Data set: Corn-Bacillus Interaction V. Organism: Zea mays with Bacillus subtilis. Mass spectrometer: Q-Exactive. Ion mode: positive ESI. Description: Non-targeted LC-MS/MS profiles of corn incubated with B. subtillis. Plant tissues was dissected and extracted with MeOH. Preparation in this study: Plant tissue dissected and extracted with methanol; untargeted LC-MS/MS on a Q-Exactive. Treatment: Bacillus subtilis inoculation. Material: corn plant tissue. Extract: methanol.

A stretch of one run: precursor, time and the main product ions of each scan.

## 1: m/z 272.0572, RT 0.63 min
185.0268 = 100
154.0625 = 28
186.9914 = 22
208.0429 = 18
157.0319 = 17
205.0016 = 16
211.0433 = 15
158.9964 = 14
230.9813 = 14
255.0357 = 13

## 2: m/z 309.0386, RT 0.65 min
263.0071 = 100
244.9967 = 60
219.0176 = 31
201.0069 = 21
173.0122 = 20
186.9912 = 15
155.0015 = 14
130.9818 = 13
237.0281 = 9
205.0020 = 9

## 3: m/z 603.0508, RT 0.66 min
263.0071 = 100
244.9967 = 71
219.0177 = 70
201.0069 = 49
415.0182 = 36
173.0121 = 14
186.9913 = 14
175.0278 = 14
237.0280 = 11
264.0104 = 9

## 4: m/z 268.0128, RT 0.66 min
263.0072 = 100
244.9968 = 81
173.0122 = 76
219.0178 = 67
130.9819 = 47
186.9914 = 46
201.0071 = 44
155.0016 = 39
205.0020 = 23
116.9662 = 18

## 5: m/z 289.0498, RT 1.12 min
261.0546 = 100
279.0650 = 36
201.0217 = 28
217.0650 = 18
262.0582 = 14
84.9599 = 11
192.0332 = 11
235.0757 = 10
289.0526 = 9
243.0480 = 8

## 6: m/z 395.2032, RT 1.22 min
128.1070 = 100
275.1607 = 40
86.0967 = 33
140.0691 = 10
234.0394 = 9
233.1510 = 6
129.1122 = 6
230.1410 = 6
162.0782 = 5
158.0510 = 4

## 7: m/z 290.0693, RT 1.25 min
201.0218 = 100
84.9599 = 23
173.0290 = 15
202.0276 = 10
248.9048 = 10
232.9317 = 8
192.9132 = 6
266.9126 = 6

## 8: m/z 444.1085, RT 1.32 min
196.0426 = 100
269.0598 = 48
208.0618 = 38
251.0707 = 35
212.0413 = 22
171.0126 = 19
369.0792 = 19
163.0639 = 18
155.0831 = 13
444.1115 = 9

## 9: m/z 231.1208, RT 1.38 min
231.1199 = 100
84.9599 = 64
176.9387 = 59
204.9339 = 54
208.9580 = 44
158.9283 = 43
222.9482 = 26
173.0234 = 21
86.0970 = 18
173.0019 = 12

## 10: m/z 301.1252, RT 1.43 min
301.1241 = 100
86.0965 = 18
185.1653 = 12
171.1492 = 7
213.1629 = 5
189.1253 = 2
199.1464 = 2
283.1138 = 1
156.1347 = 1
84.9605 = 1

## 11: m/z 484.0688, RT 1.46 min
312.0496 = 100
330.0607 = 28
219.0294 = 26
201.0180 = 25
255.0287 = 22
313.0569 = 15
346.0441 = 12
286.0743 = 11
240.0690 = 11
222.0587 = 10

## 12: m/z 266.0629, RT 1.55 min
179.0316 = 100
266.0633 = 98
135.0419 = 26
120.0821 = 17
190.0499 = 16
84.9603 = 10
220.9072 = 8
180.0366 = 6
136.0629 = 6
237.9109 = 5

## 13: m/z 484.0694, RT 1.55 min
312.0498 = 100
219.0292 = 27
330.0609 = 23
201.0182 = 20
102.0914 = 17
255.0290 = 16
313.0539 = 14
222.0559 = 12
286.0707 = 11
268.0605 = 10

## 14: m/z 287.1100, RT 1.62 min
287.1096 = 100
185.0421 = 55
90.9767 = 25
220.9355 = 9
86.0974 = 6
186.0486 = 6
125.0590 = 6
237.9120 = 6
84.9606 = 5
166.0526 = 3

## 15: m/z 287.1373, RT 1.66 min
287.1411 = 100
86.0966 = 47
90.9767 = 46
157.1337 = 35
237.9127 = 16
182.0837 = 13
220.9375 = 13
185.1312 = 12
185.0444 = 10
224.0946 = 5

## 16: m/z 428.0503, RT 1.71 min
240.0181 = 100
298.0229 = 42
322.0231 = 36
280.0126 = 30
258.0283 = 27
340.0341 = 22
222.0075 = 22
224.0232 = 21
264.0178 = 14
282.0286 = 12

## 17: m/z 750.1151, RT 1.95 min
178.0500 = 100
294.0281 = 40
166.0500 = 33
85.0286 = 31
380.0958 = 29
312.0381 = 28
296.0608 = 26
179.0533 = 24
270.0280 = 23
185.0420 = 21

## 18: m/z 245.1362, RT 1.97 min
245.1360 = 100
86.0966 = 15
124.0871 = 1
87.0998 = 1
132.1021 = 1

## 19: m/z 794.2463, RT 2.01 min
224.0555 = 100
196.0605 = 61
242.0659 = 52
194.0449 = 19
166.0500 = 18
225.0593 = 13
212.0554 = 12
181.0369 = 11
243.0691 = 6
197.0638 = 6

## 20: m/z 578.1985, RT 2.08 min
203.0816 = 100
157.0762 = 28
342.1451 = 25
204.0851 = 14
325.1182 = 12
214.0713 = 8
140.0707 = 7
343.1483 = 7
130.0652 = 5
150.0551 = 5

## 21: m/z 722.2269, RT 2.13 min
185.0421 = 100
396.0910 = 92
349.1258 = 66
231.0481 = 58
397.0938 = 20
203.0532 = 15
350.1363 = 13
186.0480 = 10
216.0302 = 9
379.0924 = 6

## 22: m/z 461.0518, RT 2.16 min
301.0702 = 100
84.9599 = 34
277.9969 = 28
224.0235 = 24
240.0181 = 22
296.0071 = 19
242.0337 = 17
258.0282 = 15
212.0266 = 9
102.9703 = 8

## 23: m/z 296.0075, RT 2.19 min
84.9599 = 100
256.0197 = 55
200.0300 = 25
102.9703 = 22
296.0072 = 22
232.9282 = 21
250.9392 = 16
274.0300 = 13
277.9970 = 11
120.9810 = 9

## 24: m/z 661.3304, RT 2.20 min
661.3275 = 100
332.1390 = 15
140.0698 = 13
461.2532 = 11
631.3425 = 4
272.0443 = 3
119.9015 = 3
151.1129 = 3

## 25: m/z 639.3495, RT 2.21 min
110.0714 = 100
338.1474 = 62
310.1551 = 21
320.1386 = 11
451.2386 = 11
223.1585 = 10
197.1059 = 9
200.1743 = 7
107.0494 = 7
361.3468 = 6

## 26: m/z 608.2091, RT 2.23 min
203.0816 = 100
157.0764 = 28
170.0813 = 20
118.0864 = 20
372.1557 = 18
204.0853 = 14
355.1296 = 9
130.0669 = 4
244.0854 = 4
373.1641 = 4

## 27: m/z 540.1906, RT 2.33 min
209.0810 = 100
149.0599 = 42
177.0547 = 36
181.0860 = 27
121.0649 = 15
153.0911 = 14
210.0844 = 13
93.0336 = 12
106.0414 = 9
223.0427 = 7

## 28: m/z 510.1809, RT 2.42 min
209.0809 = 100
149.0598 = 39
177.0549 = 36
181.0860 = 32
210.0843 = 15
121.0650 = 13
153.0912 = 12
93.0335 = 12
193.0347 = 9
106.0425 = 7

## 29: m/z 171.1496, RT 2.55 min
165.0422 = 100
128.9508 = 34
146.9615 = 24
150.0313 = 23
150.0168 = 15
127.0285 = 14
171.1493 = 14
141.0259 = 11
89.0711 = 10
166.0456 = 10

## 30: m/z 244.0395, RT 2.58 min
198.0075 = 100
179.9967 = 21
216.0181 = 15
199.0109 = 8

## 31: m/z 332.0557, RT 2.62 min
84.9599 = 100
268.0128 = 91
286.0229 = 41
102.9704 = 17
240.0182 = 12
269.0155 = 9
258.0329 = 9
250.0064 = 7
120.9821 = 5

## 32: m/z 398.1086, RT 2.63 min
177.0548 = 100
195.0652 = 54
145.0285 = 13
178.0581 = 13
196.0688 = 7

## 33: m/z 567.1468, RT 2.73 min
166.0500 = 100
138.0549 = 35
194.0446 = 26
110.0603 = 11
167.0556 = 10
123.0451 = 5

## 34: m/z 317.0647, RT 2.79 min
317.0652 = 100
272.0918 = 33
84.9604 = 9
86.0971 = 7
302.0460 = 7

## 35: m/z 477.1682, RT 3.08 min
477.1670 = 100
301.1235 = 9
347.1100 = 8
89.0604 = 4
403.0973 = 3
252.9140 = 3
245.1181 = 3
466.8279 = 2
133.0873 = 2
162.7975 = 2

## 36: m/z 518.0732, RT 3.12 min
366.0372 = 100
367.0405 = 20
184.9998 = 11
518.0726 = 7
295.0356 = 6
173.9859 = 5

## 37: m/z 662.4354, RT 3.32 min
117.0911 = 100
175.1334 = 40
233.1781 = 22
115.0762 = 9
140.0694 = 9
483.3606 = 8
291.2201 = 5
485.8893 = 4
648.7429 = 4

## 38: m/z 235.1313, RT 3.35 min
235.1310 = 100
178.0498 = 62
196.0602 = 53
142.1228 = 53
136.0527 = 39
177.0574 = 31
179.1090 = 23
150.0569 = 17
172.9792 = 10
170.9595 = 7

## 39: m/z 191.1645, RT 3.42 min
133.0648 = 100
167.9796 = 87
128.0193 = 73
105.9630 = 70
139.9823 = 63
165.0635 = 63
116.9663 = 45
107.9600 = 40
161.0621 = 28
105.0700 = 27

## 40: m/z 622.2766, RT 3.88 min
622.2761 = 100
493.2335 = 58
349.1863 = 27
494.2473 = 22
184.0755 = 20
475.2271 = 8
167.0453 = 5
405.1066 = 5
554.7168 = 5
347.1696 = 5

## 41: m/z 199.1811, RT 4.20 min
128.9507 = 100
146.9613 = 67
199.1805 = 46
100.0758 = 44
158.9614 = 36
135.9455 = 33
131.9742 = 24
153.9562 = 23
141.0742 = 22
88.9686 = 21

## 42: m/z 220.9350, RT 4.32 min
90.9767 = 100
178.1251 = 41
119.0492 = 39
163.0391 = 26
163.0777 = 13
91.0549 = 12
135.0458 = 12
180.0673 = 8
145.0657 = 4

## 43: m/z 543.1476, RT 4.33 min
543.1463 = 100
161.0622 = 22
193.0879 = 6
381.1382 = 5
143.9482 = 4
147.0460 = 4
80.9487 = 4

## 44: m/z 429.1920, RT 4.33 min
133.0648 = 100
119.0856 = 94
134.0695 = 11
120.0902 = 10
135.0820 = 10
90.9772 = 10
226.9540 = 6
147.0668 = 5
158.9660 = 4
202.1089 = 4

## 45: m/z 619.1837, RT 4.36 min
573.1501 = 100
555.1390 = 42
574.1540 = 30
556.1421 = 16
575.1483 = 14
404.9695 = 8
386.9576 = 7
493.1992 = 7

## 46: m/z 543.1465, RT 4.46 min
543.1469 = 100
148.0779 = 4
250.0401 = 4
126.5137 = 4

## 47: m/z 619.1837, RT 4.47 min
573.1505 = 100
555.1384 = 45
574.1526 = 33
471.2834 = 17
575.1622 = 15
556.1525 = 12
386.9562 = 7
287.0584 = 6
537.1310 = 6
404.9688 = 6

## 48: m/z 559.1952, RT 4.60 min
161.0597 = 100
193.0860 = 49
133.0665 = 21
191.0733 = 17
162.0649 = 16
215.0713 = 15
107.0497 = 10
395.1524 = 7
220.9371 = 7
559.1963 = 5

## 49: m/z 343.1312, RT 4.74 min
132.0444 = 100
343.1319 = 22
297.1229 = 20
251.0817 = 17
133.0493 = 13
95.0165 = 5
313.1139 = 4

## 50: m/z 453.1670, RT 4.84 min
453.1673 = 100
413.2695 = 1

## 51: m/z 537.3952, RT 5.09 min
371.1693 = 100
282.2825 = 43
184.0759 = 31
83.0861 = 25

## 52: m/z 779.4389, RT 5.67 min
184.0734 = 100
667.4542 = 14
86.0965 = 12
668.4579 = 8
124.9999 = 6
185.0770 = 4
779.4440 = 4

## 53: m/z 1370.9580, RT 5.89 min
495.2657 = 100
663.4538 = 77
551.3282 = 58
607.3911 = 55
664.4572 = 44
439.2030 = 41
496.2689 = 39
608.3947 = 26
552.3316 = 24
383.1407 = 15

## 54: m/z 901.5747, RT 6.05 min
591.2603 = 100
605.2400 = 60
531.2393 = 51
563.2673 = 50
592.2639 = 46
545.2182 = 42
623.2849 = 32
606.2438 = 26
559.2336 = 25
532.2428 = 22

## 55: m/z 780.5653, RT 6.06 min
184.0734 = 100
86.0965 = 12
780.5684 = 10
124.9999 = 6

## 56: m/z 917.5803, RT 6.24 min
639.2819 = 100
579.2596 = 81
565.2443 = 74
503.2433 = 61
580.2653 = 45
917.5770 = 44
640.2853 = 44
566.2487 = 34
504.2480 = 27
552.2746 = 25

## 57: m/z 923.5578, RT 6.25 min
537.2259 = 100
538.2291 = 41
645.2697 = 22
923.5594 = 16
613.2403 = 10
646.2722 = 10
551.2050 = 7
539.2330 = 5
614.2460 = 5

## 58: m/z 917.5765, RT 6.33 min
639.2815 = 100
503.2434 = 93
579.2603 = 91
565.2437 = 85
640.2826 = 51
917.5791 = 47
580.2647 = 46
552.2722 = 38
566.2490 = 38
504.2474 = 35

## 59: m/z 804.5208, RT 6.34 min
736.5336 = 100
737.5368 = 65
738.5405 = 10
117.0924 = 6
146.9837 = 6
102.0684 = 5
89.0605 = 5
146.0949 = 4

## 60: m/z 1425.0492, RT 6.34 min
262.2526 = 100
516.4762 = 18
263.2566 = 17
737.5382 = 16
736.5353 = 13
534.4890 = 12
299.0621 = 9
696.5400 = 8
250.2523 = 7
517.4839 = 7

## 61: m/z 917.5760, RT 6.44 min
565.2449 = 100
503.2438 = 100
639.2816 = 94
579.2614 = 86
640.2852 = 44
580.2641 = 43
917.5724 = 40
504.2472 = 39
566.2461 = 36
552.2734 = 32

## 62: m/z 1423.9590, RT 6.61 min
539.2418 = 100
540.2447 = 33
893.5555 = 18
553.3893 = 13
313.1803 = 11
894.5585 = 10
615.2571 = 6
554.3956 = 4

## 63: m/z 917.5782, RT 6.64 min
503.2442 = 100
579.2606 = 88
639.2817 = 78
565.2452 = 71
607.2552 = 61
885.5529 = 46
504.2460 = 39
552.2723 = 39
521.2545 = 39
886.5532 = 36

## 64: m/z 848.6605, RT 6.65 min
848.6578 = 100
89.0603 = 5
102.0684 = 4
177.1140 = 4
782.5908 = 3
117.0918 = 3
299.0636 = 3
133.0870 = 2
233.1759 = 2

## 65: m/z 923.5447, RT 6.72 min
645.2313 = 100
646.2522 = 38
537.2264 = 33
755.4630 = 33
569.2285 = 28
923.5531 = 23
538.2377 = 17
613.2111 = 10
756.4780 = 9
614.2208 = 8

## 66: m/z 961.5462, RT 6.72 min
539.2417 = 100
540.2444 = 39
561.2248 = 17
893.5588 = 8
894.5579 = 6
615.2683 = 6
683.3719 = 5
562.2364 = 5
619.2402 = 4

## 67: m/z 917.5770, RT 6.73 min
503.2445 = 100
579.2599 = 83
639.2814 = 70
565.2447 = 69
607.2551 = 65
580.2657 = 51
885.5540 = 50
886.5554 = 45
552.2730 = 37
521.2555 = 35

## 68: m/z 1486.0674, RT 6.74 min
539.2416 = 100
540.2444 = 32
893.5551 = 14
894.5580 = 8
615.2577 = 4

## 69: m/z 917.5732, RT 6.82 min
503.2442 = 100
579.2604 = 73
639.2808 = 66
565.2443 = 57
607.2548 = 54
885.5516 = 52
886.5546 = 38
580.2639 = 34
504.2473 = 34
521.2541 = 33

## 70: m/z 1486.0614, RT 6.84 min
539.2415 = 100
540.2447 = 30
893.5554 = 17
894.5592 = 9
615.2570 = 6

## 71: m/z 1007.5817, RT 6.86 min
939.6019 = 100
940.6017 = 70
941.6270 = 18
683.3727 = 17
659.3761 = 12
684.3762 = 6
660.3724 = 6

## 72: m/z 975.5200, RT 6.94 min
553.2219 = 100
554.2266 = 40
629.2512 = 16
525.2335 = 15
576.2175 = 14
908.5441 = 13
575.2083 = 12
907.5554 = 8
526.2311 = 4
526.3856 = 4

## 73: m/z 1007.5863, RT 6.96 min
939.6022 = 100
940.6050 = 74
683.3578 = 26
659.3682 = 8
91.0395 = 7
521.3113 = 4
109.0760 = 4
